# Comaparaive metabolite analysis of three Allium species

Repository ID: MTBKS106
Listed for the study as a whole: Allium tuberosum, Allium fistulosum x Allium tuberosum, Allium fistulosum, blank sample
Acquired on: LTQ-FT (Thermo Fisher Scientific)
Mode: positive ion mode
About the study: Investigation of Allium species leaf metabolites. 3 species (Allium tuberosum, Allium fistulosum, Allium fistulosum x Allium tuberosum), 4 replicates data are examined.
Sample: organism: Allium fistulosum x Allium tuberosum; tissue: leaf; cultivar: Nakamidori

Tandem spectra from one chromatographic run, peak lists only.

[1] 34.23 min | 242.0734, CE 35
{232.818 (67.7); 224.970 (32.9); 224.232 (82.5); 205.846 (36.3); 203.942 (39.9); 200.986 (100.0); 186.224 (18.5); 180.130 (22.8); 174.012 (19.8); 172.135 (38.3); 129.955 (61.2); 94.938 (21.3); 88.111 (64.4); 84.954 (23.5)}

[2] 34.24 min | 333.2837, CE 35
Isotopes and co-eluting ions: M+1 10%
{315.209 (100.0); 305.886 (2.2); 297.329 (13.3); 287.112 (10.3); 269.305 (3.4); 250.054 (2.8)}

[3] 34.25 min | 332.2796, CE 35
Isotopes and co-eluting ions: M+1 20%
{314.197 (100.0); 296.254 (7.1); 268.256 (3.0)}

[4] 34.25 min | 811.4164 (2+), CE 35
{1221.570 (11.2); 1165.564 (15.4); 1164.544 (23.7); 1065.467 (11.2); 801.777 (11.9); 793.213 (10.1); 788.556 (19.8); 787.805 (19.0); 737.055 (85.1); 736.353 (100.0); 722.601 (17.8); 680.519 (49.4); 679.788 (42.7); 666.122 (23.7)}

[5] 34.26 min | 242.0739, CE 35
{230.017 (19.6); 224.163 (100.0); 221.262 (61.9); 214.095 (25.0); 212.179 (24.0); 206.150 (22.3); 205.120 (13.0); 204.139 (48.2); 201.038 (78.5); 200.201 (16.4); 165.871 (25.2); 123.002 (19.3); 116.016 (33.8); 84.931 (17.5)}

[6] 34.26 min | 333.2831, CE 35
{315.202 (100.0); 297.267 (13.4); 287.046 (6.5); 269.281 (3.6)}

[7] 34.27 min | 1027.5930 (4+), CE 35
{1256.419 (26.2); 1009.383 (17.4); 998.586 (41.7); 997.694 (39.2); 991.364 (22.9); 989.663 (23.2); 950.687 (31.6); 860.199 (100.0); 859.154 (28.0); 851.404 (32.2); 850.483 (22.9); 834.240 (36.1); 535.162 (30.0); 325.226 (22.3)}

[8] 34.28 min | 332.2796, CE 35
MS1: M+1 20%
{314.196 (100.0); 296.324 (7.6); 268.293 (3.1)}

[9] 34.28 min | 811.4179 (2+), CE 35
{1221.550 (6.2); 1165.558 (10.3); 1164.555 (17.6); 1065.487 (7.0); 801.780 (6.4); 793.152 (6.2); 788.117 (20.5); 737.524 (13.2); 736.619 (100.0); 722.637 (13.4); 680.983 (10.5); 680.082 (46.9); 666.498 (8.0); 665.807 (8.1)}

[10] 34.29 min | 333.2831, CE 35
{317.855 (3.9); 316.987 (3.4); 315.340 (100.0); 314.692 (14.7); 306.927 (3.6); 305.043 (5.5); 297.336 (26.0); 287.070 (34.7); 277.941 (2.4); 269.232 (7.4); 268.282 (2.1); 252.311 (2.9); 250.085 (5.2)}

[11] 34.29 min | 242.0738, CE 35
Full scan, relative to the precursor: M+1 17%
{232.869 (27.1); 227.190 (16.0); 224.259 (100.0); 219.142 (12.8); 214.100 (15.1); 212.099 (23.6); 204.006 (30.8); 200.922 (85.1); 198.132 (40.0); 186.200 (15.0); 171.925 (25.5); 168.031 (12.5); 158.160 (15.3); 88.110 (39.9)}

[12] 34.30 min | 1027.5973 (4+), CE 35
{1256.484 (18.7); 1065.078 (17.6); 1009.474 (13.1); 997.931 (100.0); 993.449 (14.0); 988.955 (25.8); 965.446 (13.0); 939.682 (15.5); 903.381 (19.2); 859.829 (57.8); 851.458 (36.9); 850.762 (16.0); 692.502 (14.1); 509.828 (13.2)}

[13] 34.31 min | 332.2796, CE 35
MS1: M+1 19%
{314.209 (100.0); 296.317 (8.3); 268.250 (2.7)}

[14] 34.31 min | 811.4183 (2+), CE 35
{1221.570 (6.3); 1165.506 (10.0); 1164.546 (15.8); 1065.528 (7.7); 801.835 (7.4); 793.335 (4.5); 788.582 (12.3); 787.923 (9.8); 737.554 (12.5); 736.609 (100.0); 722.620 (10.8); 681.025 (7.9); 680.070 (47.2); 666.074 (12.0)}

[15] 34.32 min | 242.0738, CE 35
{233.195 (26.2); 225.190 (13.8); 224.122 (100.0); 223.145 (14.8); 214.144 (16.1); 208.207 (15.4); 206.106 (14.6); 203.998 (16.9); 200.914 (28.9); 196.122 (18.2); 186.184 (12.2); 116.004 (18.8); 102.114 (48.4); 88.066 (43.2)}

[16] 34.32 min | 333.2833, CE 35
{315.175 (100.0); 297.287 (13.7); 287.043 (5.9); 269.181 (5.4)}

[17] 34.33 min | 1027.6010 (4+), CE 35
{1257.380 (27.3); 1200.271 (27.4); 1064.960 (25.2); 997.909 (100.0); 993.894 (30.6); 991.667 (28.5); 990.066 (22.7); 989.183 (29.7); 969.535 (22.7); 965.387 (31.5); 860.150 (38.5); 851.344 (38.3); 850.368 (21.5); 833.951 (59.9)}

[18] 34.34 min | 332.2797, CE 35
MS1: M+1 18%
{314.187 (100.0); 296.343 (7.3); 268.373 (3.3)}

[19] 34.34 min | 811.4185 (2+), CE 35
{1165.538 (10.5); 1164.528 (18.4); 1065.445 (8.2); 801.668 (7.2); 793.185 (8.2); 788.594 (11.5); 787.864 (11.4); 737.543 (19.3); 736.576 (100.0); 722.673 (14.1); 681.039 (11.3); 680.114 (51.9); 666.619 (9.2); 665.815 (7.6)}

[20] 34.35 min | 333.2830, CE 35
{315.209 (100.0); 297.341 (11.6); 287.199 (5.5); 269.140 (4.8)}

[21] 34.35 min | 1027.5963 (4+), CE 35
{1256.365 (20.6); 1163.339 (19.1); 998.185 (100.0); 993.549 (46.0); 992.582 (19.2); 991.399 (28.2); 989.315 (19.6); 969.526 (33.7); 965.571 (22.9); 940.037 (20.3); 891.733 (25.2); 851.203 (18.5); 834.076 (27.2); 789.837 (22.1)}

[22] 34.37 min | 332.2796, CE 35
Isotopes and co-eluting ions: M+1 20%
{314.225 (100.0); 296.267 (6.0); 268.231 (3.2)}

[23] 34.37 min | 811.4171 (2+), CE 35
{1221.619 (10.0); 1165.613 (17.2); 1164.538 (26.6); 1065.492 (11.7); 801.681 (12.2); 793.619 (11.5); 788.093 (33.0); 737.009 (100.0); 736.299 (87.8); 723.075 (13.4); 722.386 (10.2); 680.523 (46.2); 679.810 (41.2); 666.045 (21.7)}

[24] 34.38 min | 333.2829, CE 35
{315.208 (100.0); 297.249 (18.6); 287.090 (4.2); 269.306 (3.8)}

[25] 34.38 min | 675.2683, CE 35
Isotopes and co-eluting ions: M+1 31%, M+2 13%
{658.309 (33.1); 657.270 (100.0); 646.357 (7.1); 645.261 (52.1); 644.254 (96.0); 643.234 (41.9); 630.085 (2.1); 617.385 (3.2); 616.253 (10.0); 557.296 (4.8)}

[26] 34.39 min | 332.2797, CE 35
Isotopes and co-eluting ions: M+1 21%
{314.217 (100.0); 296.228 (8.9); 268.167 (2.3)}

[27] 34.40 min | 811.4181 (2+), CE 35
{1221.535 (8.0); 1165.556 (9.1); 1164.567 (16.3); 1065.496 (6.5); 801.719 (5.0); 793.609 (6.6); 788.069 (18.8); 737.500 (19.0); 736.586 (100.0); 722.636 (12.2); 681.094 (8.2); 680.109 (47.9); 666.515 (5.6); 665.785 (6.3)}

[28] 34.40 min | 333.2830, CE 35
{315.142 (100.0); 297.323 (13.2); 287.176 (2.1); 269.326 (4.4)}

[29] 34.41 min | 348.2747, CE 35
{330.224 (100.0); 312.226 (4.7); 302.227 (4.5); 294.333 (2.7); 284.243 (4.1); 257.259 (2.7)}

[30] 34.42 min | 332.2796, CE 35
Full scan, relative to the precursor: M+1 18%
{314.205 (100.0); 296.225 (7.1); 268.260 (2.8)}

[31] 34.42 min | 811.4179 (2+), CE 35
{1221.540 (5.6); 1165.547 (9.0); 1164.516 (16.1); 1065.505 (6.6); 801.795 (6.7); 793.225 (10.0); 788.106 (14.5); 737.405 (17.0); 736.568 (100.0); 722.686 (12.9); 681.104 (8.3); 680.097 (49.2); 666.565 (6.7); 665.872 (6.7)}

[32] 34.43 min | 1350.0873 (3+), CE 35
{1780.401 (4.5); 1698.866 (15.5); 1643.650 (4.2); 1642.525 (100.0); 1641.896 (44.4); 1550.208 (5.5); 1477.272 (6.7); 1476.558 (17.6); 1403.090 (7.2); 1199.038 (6.1); 1132.906 (7.5); 765.080 (6.4); 651.936 (12.9); 489.063 (5.5)}

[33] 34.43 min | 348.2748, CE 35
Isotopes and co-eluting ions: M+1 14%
{330.241 (100.0); 312.238 (4.5); 302.307 (4.9); 294.263 (2.7); 284.162 (3.7); 257.223 (3.9)}

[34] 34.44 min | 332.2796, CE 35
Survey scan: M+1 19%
{314.197 (100.0); 296.272 (7.3); 268.271 (3.2)}

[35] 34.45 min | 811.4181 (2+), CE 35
{1221.628 (6.6); 1165.578 (10.8); 1164.563 (17.3); 1065.517 (8.1); 793.633 (6.0); 789.078 (5.1); 788.117 (17.8); 737.394 (17.3); 736.579 (100.0); 727.744 (5.7); 722.676 (13.4); 680.534 (29.1); 679.823 (27.6); 666.077 (15.8)}

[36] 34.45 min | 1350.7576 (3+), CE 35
{1699.017 (12.6); 1642.587 (100.0); 1641.912 (20.1); 1550.142 (3.2); 1477.324 (4.3); 1476.602 (16.4); 1402.829 (3.6); 1133.450 (2.8); 1132.799 (3.5); 1095.327 (6.8); 765.942 (2.6); 764.964 (6.1); 651.928 (7.4); 488.653 (3.0)}

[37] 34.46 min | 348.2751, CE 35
{330.225 (100.0); 312.257 (4.8); 302.215 (4.6); 294.281 (2.6); 284.244 (3.4); 257.165 (3.0)}

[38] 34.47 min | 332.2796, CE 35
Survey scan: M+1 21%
{314.204 (100.0); 296.268 (8.4); 268.263 (3.0)}

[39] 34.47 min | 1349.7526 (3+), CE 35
{1698.983 (10.0); 1644.028 (3.4); 1642.478 (100.0); 1641.858 (41.0); 1593.768 (3.5); 1550.160 (4.1); 1476.937 (20.0); 1476.215 (11.2); 1403.071 (12.2); 1198.609 (3.6); 1095.084 (4.1); 765.078 (8.0); 652.019 (12.3); 489.124 (4.7)}

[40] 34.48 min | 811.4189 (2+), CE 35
{1221.615 (6.1); 1165.540 (10.3); 1164.561 (16.2); 1065.492 (6.0); 793.297 (9.5); 788.519 (11.6); 787.838 (9.2); 737.568 (18.1); 736.616 (100.0); 727.963 (5.8); 722.612 (13.1); 681.085 (7.9); 680.105 (47.4); 666.048 (14.7)}

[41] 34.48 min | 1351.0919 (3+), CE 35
{1699.609 (10.0); 1698.770 (5.3); 1643.004 (100.0); 1642.250 (48.3); 1477.437 (21.1); 1476.659 (10.5); 1403.494 (10.7); 1199.019 (5.9); 1133.327 (6.1); 1132.726 (4.0); 765.113 (6.0); 653.083 (4.3); 652.005 (9.1); 488.963 (4.2)}

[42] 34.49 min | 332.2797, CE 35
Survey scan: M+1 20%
{314.213 (100.0); 296.347 (7.4); 268.165 (3.0)}

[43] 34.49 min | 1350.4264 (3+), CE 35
{1780.490 (3.2); 1698.863 (16.5); 1643.869 (3.0); 1642.493 (100.0); 1641.827 (42.1); 1550.106 (3.5); 1476.625 (26.7); 1403.121 (7.6); 1198.584 (4.8); 1132.694 (4.6); 766.129 (2.7); 764.995 (6.5); 651.981 (13.6); 488.931 (5.2)}

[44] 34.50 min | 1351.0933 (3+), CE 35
{1699.453 (7.6); 1698.735 (4.0); 1642.770 (100.0); 1641.807 (4.6); 1550.278 (2.6); 1477.386 (10.5); 1476.668 (8.3); 1403.544 (6.4); 1198.926 (2.9); 1133.036 (4.6); 1095.579 (3.9); 764.977 (5.0); 652.062 (7.2)}

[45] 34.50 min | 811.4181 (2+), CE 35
{1221.561 (10.8); 1165.469 (16.5); 1164.504 (27.2); 1065.534 (14.0); 802.029 (11.4); 793.231 (14.7); 788.090 (28.6); 737.012 (100.0); 736.288 (89.4); 723.126 (13.7); 722.395 (16.7); 680.966 (15.0); 680.120 (73.0); 666.073 (22.7)}

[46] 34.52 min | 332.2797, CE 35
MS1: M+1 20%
{314.220 (100.0); 296.311 (6.4); 268.200 (3.0)}

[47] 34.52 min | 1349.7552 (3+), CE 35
{1698.930 (10.3); 1644.800 (2.2); 1642.412 (100.0); 1641.745 (17.7); 1550.289 (3.9); 1476.578 (20.4); 1402.972 (5.6); 1198.921 (3.5); 1132.768 (4.7); 1095.263 (3.3); 1077.945 (2.2); 765.074 (6.1); 652.093 (10.7); 489.029 (3.4)}

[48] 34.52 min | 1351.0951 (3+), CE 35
{1699.516 (7.7); 1698.860 (3.8); 1642.872 (100.0); 1642.024 (16.8); 1550.538 (2.8); 1477.163 (20.6); 1476.324 (3.3); 1403.565 (4.7); 1199.066 (3.5); 1133.255 (6.0); 765.066 (6.2); 653.054 (3.0); 651.975 (7.4); 488.995 (2.9)}

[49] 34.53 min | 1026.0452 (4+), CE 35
{1198.971 (26.4); 1064.315 (28.1); 997.606 (100.0); 996.935 (90.0); 992.787 (61.3); 991.660 (25.7); 990.763 (87.6); 988.687 (55.0); 969.368 (56.4); 964.615 (20.1); 939.488 (19.5); 938.701 (42.6); 932.623 (24.7); 882.646 (29.0)}

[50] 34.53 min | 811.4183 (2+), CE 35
{1221.567 (6.6); 1165.551 (9.6); 1164.602 (14.6); 1065.515 (5.8); 801.707 (6.8); 793.225 (6.1); 788.595 (12.3); 787.846 (10.8); 737.514 (18.8); 736.610 (100.0); 722.634 (15.2); 680.637 (26.9); 679.894 (28.2); 666.091 (12.7)}

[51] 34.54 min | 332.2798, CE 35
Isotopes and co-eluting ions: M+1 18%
{314.211 (100.0); 296.348 (7.1); 268.214 (2.4)}

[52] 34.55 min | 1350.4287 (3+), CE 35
{1698.670 (6.8); 1643.023 (9.2); 1642.184 (100.0); 1550.046 (2.9); 1476.785 (14.1); 1476.172 (9.3); 1402.953 (6.8); 1198.537 (2.6); 1132.871 (6.3); 1095.147 (3.5); 1078.209 (2.7); 765.105 (6.7); 652.038 (8.8); 489.016 (3.0)}

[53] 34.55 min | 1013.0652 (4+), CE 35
{1187.343 (8.0); 1132.767 (45.2); 1113.874 (13.1); 1096.254 (4.7); 1095.093 (100.0); 1065.015 (5.2); 1064.208 (7.6); 990.916 (12.4); 984.618 (14.7); 930.228 (3.9); 902.609 (12.1); 855.315 (3.8); 765.088 (23.7); 652.198 (5.7)}

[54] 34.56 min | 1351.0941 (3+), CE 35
{1700.088 (2.8); 1699.263 (10.4); 1642.874 (100.0); 1641.893 (8.9); 1477.246 (9.8); 1476.642 (7.7); 1403.415 (4.3); 1198.986 (4.3); 1133.165 (6.8); 1095.337 (4.1); 765.107 (3.9); 653.120 (2.8); 652.081 (7.8); 489.066 (3.0)}

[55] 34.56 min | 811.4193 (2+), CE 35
{1222.562 (8.8); 1165.608 (15.0); 1164.522 (27.1); 1066.555 (10.2); 1065.544 (13.5); 793.536 (16.9); 789.070 (9.6); 788.156 (30.1); 737.035 (100.0); 736.315 (80.7); 722.724 (22.9); 680.529 (49.0); 679.824 (35.3); 666.125 (23.2)}

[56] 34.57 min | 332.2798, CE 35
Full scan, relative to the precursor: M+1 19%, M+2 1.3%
{314.213 (100.0); 296.306 (5.6); 268.165 (2.9)}

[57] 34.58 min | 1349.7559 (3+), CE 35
{1698.909 (14.2); 1642.470 (100.0); 1641.819 (21.4); 1593.414 (2.1); 1550.207 (4.9); 1476.925 (15.2); 1476.273 (5.5); 1403.127 (7.3); 1243.303 (2.7); 1133.171 (6.9); 1095.317 (3.0); 765.113 (5.8); 652.015 (13.2); 489.036 (3.7)}

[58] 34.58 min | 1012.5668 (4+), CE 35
{1198.826 (8.4); 1187.029 (28.3); 1132.912 (30.9); 1113.853 (4.5); 1096.151 (8.5); 1095.197 (100.0); 1063.960 (15.6); 990.854 (9.2); 984.542 (14.4); 902.857 (3.6); 766.304 (4.1); 765.056 (19.5); 652.014 (11.7); 489.024 (5.3)}

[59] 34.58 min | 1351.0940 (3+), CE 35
{1699.258 (14.1); 1642.978 (100.0); 1642.170 (37.9); 1550.643 (4.7); 1477.534 (13.0); 1476.769 (11.8); 1403.471 (6.2); 1198.966 (6.4); 1133.155 (6.8); 1095.597 (4.0); 766.094 (4.3); 765.050 (6.5); 652.102 (7.9); 489.151 (4.5)}

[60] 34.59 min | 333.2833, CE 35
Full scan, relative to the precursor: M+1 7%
{315.172 (100.0); 297.227 (6.9)}

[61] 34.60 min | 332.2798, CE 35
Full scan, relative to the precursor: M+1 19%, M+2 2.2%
{314.172 (100.0); 296.308 (7.4); 268.335 (2.8)}

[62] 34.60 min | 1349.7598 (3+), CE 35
{1698.907 (14.7); 1642.987 (24.2); 1642.291 (100.0); 1633.503 (2.8); 1477.178 (6.9); 1476.489 (18.2); 1403.283 (6.5); 1133.074 (6.6); 1095.482 (2.8); 1077.876 (3.0); 766.083 (3.0); 765.054 (8.2); 651.982 (9.2); 489.113 (7.5)}

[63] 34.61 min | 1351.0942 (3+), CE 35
{1699.715 (5.1); 1698.914 (6.0); 1644.210 (2.9); 1642.882 (100.0); 1642.054 (24.1); 1477.389 (12.6); 1476.584 (10.5); 1403.799 (5.4); 1403.109 (5.1); 1199.427 (3.8); 1133.223 (6.2); 765.110 (6.8); 652.059 (6.8); 488.987 (4.7)}

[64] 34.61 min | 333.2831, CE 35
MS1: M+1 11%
{315.281 (100.0); 297.320 (7.3); 296.315 (2.6); 269.198 (2.8); 268.323 (2.8)}

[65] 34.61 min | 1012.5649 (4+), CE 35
{1198.611 (6.6); 1187.067 (18.7); 1132.749 (30.7); 1113.701 (7.7); 1096.328 (4.5); 1095.085 (100.0); 1078.203 (3.6); 1064.231 (10.2); 984.601 (10.6); 935.647 (6.1); 902.585 (5.4); 764.968 (21.6); 651.993 (10.5); 489.078 (4.9)}

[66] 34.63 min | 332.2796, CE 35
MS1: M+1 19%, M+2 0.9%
{314.227 (100.0); 296.373 (7.7); 268.314 (2.6)}

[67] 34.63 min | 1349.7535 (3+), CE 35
{1698.893 (13.3); 1643.961 (2.4); 1642.465 (100.0); 1641.835 (19.7); 1550.152 (2.4); 1476.726 (22.3); 1402.940 (4.6); 1133.052 (3.5); 1095.291 (4.0); 765.127 (8.6); 652.078 (9.8); 489.139 (4.0)}

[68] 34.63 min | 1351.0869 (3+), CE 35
{1699.598 (3.3); 1698.782 (4.2); 1642.827 (100.0); 1641.846 (4.8); 1550.818 (3.1); 1477.393 (11.0); 1476.617 (9.2); 1403.324 (5.8); 1198.985 (2.6); 1133.406 (3.3); 1095.449 (2.8); 765.106 (6.3); 653.163 (3.0); 652.092 (6.6)}

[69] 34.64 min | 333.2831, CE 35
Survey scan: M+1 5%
{315.206 (100.0); 314.255 (21.8); 297.271 (5.3); 296.226 (2.1); 269.286 (2.4)}

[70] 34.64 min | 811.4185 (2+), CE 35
{1222.543 (4.4); 1221.549 (5.1); 1165.547 (9.5); 1164.570 (15.4); 1065.487 (8.4); 793.146 (7.7); 788.175 (15.1); 737.555 (14.2); 736.613 (100.0); 727.787 (4.1); 722.582 (13.2); 680.972 (8.0); 680.080 (44.7); 666.111 (13.5)}

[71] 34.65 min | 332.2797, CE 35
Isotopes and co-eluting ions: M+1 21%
{314.242 (100.0); 296.286 (5.6); 268.221 (2.1)}

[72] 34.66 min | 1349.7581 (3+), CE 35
{1699.019 (7.6); 1698.262 (4.2); 1642.470 (100.0); 1641.747 (17.0); 1593.703 (3.7); 1550.400 (4.0); 1477.480 (3.3); 1476.589 (21.6); 1403.120 (5.0); 1199.023 (2.7); 1132.792 (4.9); 765.069 (8.3); 652.113 (9.6); 489.110 (3.4)}

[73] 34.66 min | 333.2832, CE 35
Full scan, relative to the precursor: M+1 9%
{315.208 (100.0); 314.349 (33.9); 296.322 (2.8); 269.230 (2.1)}

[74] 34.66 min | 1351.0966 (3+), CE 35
{1700.028 (4.9); 1699.224 (10.0); 1643.462 (26.8); 1642.683 (100.0); 1641.893 (11.6); 1477.278 (14.9); 1476.586 (14.2); 1403.850 (5.0); 1198.733 (3.7); 1133.237 (8.0); 765.066 (6.2); 653.113 (3.9); 652.009 (10.0); 489.065 (4.9)}

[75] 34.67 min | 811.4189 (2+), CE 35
{1221.640 (6.2); 1165.494 (9.8); 1164.514 (15.7); 1065.473 (7.7); 802.014 (5.2); 793.202 (8.0); 788.106 (17.2); 737.689 (14.3); 736.611 (100.0); 722.694 (11.8); 680.502 (27.5); 679.830 (27.5); 666.573 (7.9); 665.768 (6.3)}

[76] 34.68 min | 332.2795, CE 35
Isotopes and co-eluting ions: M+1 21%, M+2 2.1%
{314.215 (100.0); 296.232 (4.5)}

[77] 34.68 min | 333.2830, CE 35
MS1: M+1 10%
{315.255 (100.0); 314.259 (12.8); 297.269 (4.5)}

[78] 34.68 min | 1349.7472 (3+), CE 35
{1698.901 (12.8); 1642.462 (100.0); 1641.785 (29.2); 1477.289 (2.4); 1476.529 (21.0); 1402.998 (9.9); 1199.423 (2.5); 1198.627 (3.5); 1132.963 (8.7); 1078.129 (2.5); 765.137 (7.7); 653.146 (2.3); 652.078 (9.9); 489.040 (4.2)}

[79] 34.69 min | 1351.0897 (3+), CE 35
{1699.458 (7.4); 1698.636 (5.1); 1642.954 (100.0); 1642.180 (42.9); 1477.300 (10.7); 1476.659 (12.1); 1403.474 (7.6); 1198.928 (3.5); 1133.118 (4.2); 1095.443 (3.1); 766.117 (3.7); 765.071 (8.5); 652.038 (11.3); 488.969 (3.1)}

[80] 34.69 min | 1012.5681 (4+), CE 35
{1353.431 (4.9); 1188.006 (6.1); 1187.116 (26.2); 1132.863 (45.4); 1113.944 (6.5); 1095.893 (4.5); 1095.121 (100.0); 1064.721 (8.7); 1064.060 (10.3); 984.698 (13.9); 935.799 (6.3); 765.239 (15.9); 652.030 (12.6); 488.902 (5.9)}

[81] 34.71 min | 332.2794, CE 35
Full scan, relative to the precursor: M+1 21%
{314.229 (100.0); 296.392 (3.1)}

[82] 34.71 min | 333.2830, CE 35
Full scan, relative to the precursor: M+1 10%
{315.229 (100.0); 314.411 (18.3); 297.352 (3.6)}

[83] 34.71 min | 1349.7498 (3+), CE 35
{1780.218 (2.9); 1698.833 (11.5); 1642.439 (100.0); 1641.756 (23.5); 1550.085 (2.6); 1476.615 (25.5); 1403.447 (4.0); 1198.641 (3.0); 1132.818 (7.6); 1095.178 (6.2); 1064.258 (2.9); 765.041 (7.5); 652.076 (10.5); 489.028 (3.4)}

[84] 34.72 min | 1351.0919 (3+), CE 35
{1700.034 (2.2); 1699.218 (6.6); 1642.839 (100.0); 1641.891 (7.0); 1550.453 (2.5); 1477.428 (9.6); 1476.682 (11.0); 1403.902 (2.8); 1198.922 (2.3); 1133.108 (5.4); 1095.425 (2.6); 765.072 (5.9); 652.067 (6.4); 489.065 (3.0)}

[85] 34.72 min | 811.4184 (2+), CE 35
{1221.568 (7.9); 1165.590 (10.5); 1164.545 (15.6); 1065.558 (8.8); 801.886 (6.4); 793.202 (5.6); 789.077 (6.4); 788.134 (21.1); 737.495 (23.1); 736.590 (100.0); 722.709 (18.1); 680.515 (27.2); 679.883 (28.6); 666.158 (13.0)}

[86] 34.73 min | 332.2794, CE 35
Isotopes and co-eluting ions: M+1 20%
{314.172 (100.0); 296.270 (3.8)}

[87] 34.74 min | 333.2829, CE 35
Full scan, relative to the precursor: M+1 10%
{315.277 (100.0); 314.483 (21.4); 297.268 (4.0)}

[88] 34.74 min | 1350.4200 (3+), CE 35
{1698.824 (7.5); 1643.920 (2.5); 1642.328 (100.0); 1641.412 (3.1); 1476.902 (11.2); 1476.241 (6.6); 1403.089 (7.2); 1199.599 (2.4); 1198.774 (2.5); 1132.857 (5.5); 1095.140 (3.5); 765.088 (7.9); 652.041 (7.0); 488.817 (2.2)}

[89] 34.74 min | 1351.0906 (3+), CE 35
{1699.221 (14.0); 1643.452 (41.1); 1642.832 (100.0); 1642.185 (47.0); 1477.445 (24.0); 1476.616 (12.8); 1403.891 (7.5); 1133.075 (9.2); 1095.438 (4.9); 766.118 (5.6); 765.146 (9.7); 653.030 (5.6); 651.988 (14.5); 489.123 (7.8)}

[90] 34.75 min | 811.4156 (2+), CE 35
{1221.588 (10.1); 1165.536 (18.5); 1164.485 (25.2); 1065.490 (10.7); 994.463 (8.5); 793.172 (11.7); 788.497 (24.2); 787.850 (15.4); 737.047 (100.0); 736.353 (99.6); 722.631 (17.9); 681.093 (10.9); 680.102 (84.7); 666.045 (22.2)}

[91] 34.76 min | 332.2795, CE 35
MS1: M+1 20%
{314.236 (100.0); 296.366 (6.1)}
